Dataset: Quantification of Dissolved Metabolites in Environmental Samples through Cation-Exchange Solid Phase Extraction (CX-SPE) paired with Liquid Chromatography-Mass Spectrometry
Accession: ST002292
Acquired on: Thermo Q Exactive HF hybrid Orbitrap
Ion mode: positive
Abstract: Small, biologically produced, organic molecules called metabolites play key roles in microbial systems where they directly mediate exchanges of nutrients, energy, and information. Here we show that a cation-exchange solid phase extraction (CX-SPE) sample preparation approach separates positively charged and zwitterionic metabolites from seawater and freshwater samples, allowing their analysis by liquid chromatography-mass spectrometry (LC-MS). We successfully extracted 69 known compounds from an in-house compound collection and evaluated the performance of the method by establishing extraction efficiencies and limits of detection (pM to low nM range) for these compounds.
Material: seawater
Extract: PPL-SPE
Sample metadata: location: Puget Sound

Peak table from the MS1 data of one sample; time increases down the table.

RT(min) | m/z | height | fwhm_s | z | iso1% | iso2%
18.63 | 144.037 | 2.4e4 | 383 | - | - | -
18.66 | 142.006 | 1.9e4 | 18 | - | - | -
18.67 | 62.982 | 2.1e5 | 229 | - | - | -
18.69 | 203.993 | 2.5e4 | 283 | - | - | -
18.74 | 174.001 | 1.5e5 | 385 | - | - | -
18.74 | 142.006 | 2.3e4 | 15 | - | - | -
18.76 | 179.035 | 1.6e5 | 252 | - | - | -
18.76 | 375.937 | 1.0e5 | 383 | - | - | -
18.76 | 155.087 | 4.6e4 | 392 | - | - | -
18.76 | 322.906 | 1.9e4 | 54 | - | - | -
18.79 | 293.005 | 2.3e4 | 111 | - | - | -
18.79 | 554.816 | 2.1e4 | 213 | - | - | -
18.92 | 164.007 | 9.2e4 | 312 | - | - | -
18.93 | 189.020 | 2.5e4 | 212 | - | - | -
18.95 | 94.046 | 9.0e4 | 414 | - | - | -
18.97 | 216.011 | 7.6e4 | 366 | - | - | -
18.98 | 162.929 | 1.8e4 | 76 | - | - | -
19.00 | 376.900 | 2.1e4 | 244 | - | - | -
19.01 | 148.061 | 3.4e4 | 46 | - | - | -
19.03 | 250.993 | 2.5e4 | 8 | - | - | -
19.05 | 84.012 | 1.8e4 | 223 | - | - | -
19.06 | 285.228 | 1.8e4 | 335 | - | - | -
19.08 | 162.009 | 1.9e5 | 655 | - | - | -
19.08 | 297.960 | 1.4e5 | 384 | - | - | -
19.08 | 145.019 | 5.1e4 | 355 | - | - | -
19.14 | 201.030 | 1.9e4 | 308 | - | - | -
19.14 | 108.045 | 1.8e4 | 32 | - | - | -
19.16 | 70.041 | 1.9e4 | 32 | - | - | -
19.18 | 142.006 | 2.3e4 | 30 | - | - | -
19.19 | 74.061 | 1.7e5 | 175 | - | - | -
19.29 | 181.034 | 7.6e4 | 241 | - | - | -
19.29 | 207.018 | 2.1e4 | 231 | - | - | -
19.29 | 148.112 | 1.9e4 | 181 | - | - | -
19.29 | 360.903 | 1.8e4 | 291 | - | - | -
19.37 | 180.964 | 4.8e4 | 249 | - | - | -
19.45 | 690.796 | 1.9e4 | 232 | - | - | -
19.47 | 300.923 | 3.6e4 | 283 | - | - | -
19.48 | 142.006 | 1.9e4 | 4 | - | - | -
19.55 | 376.938 | 1.9e4 | 103 | - | - | -
19.57 | 538.839 | 3.1e4 | 264 | - | - | -
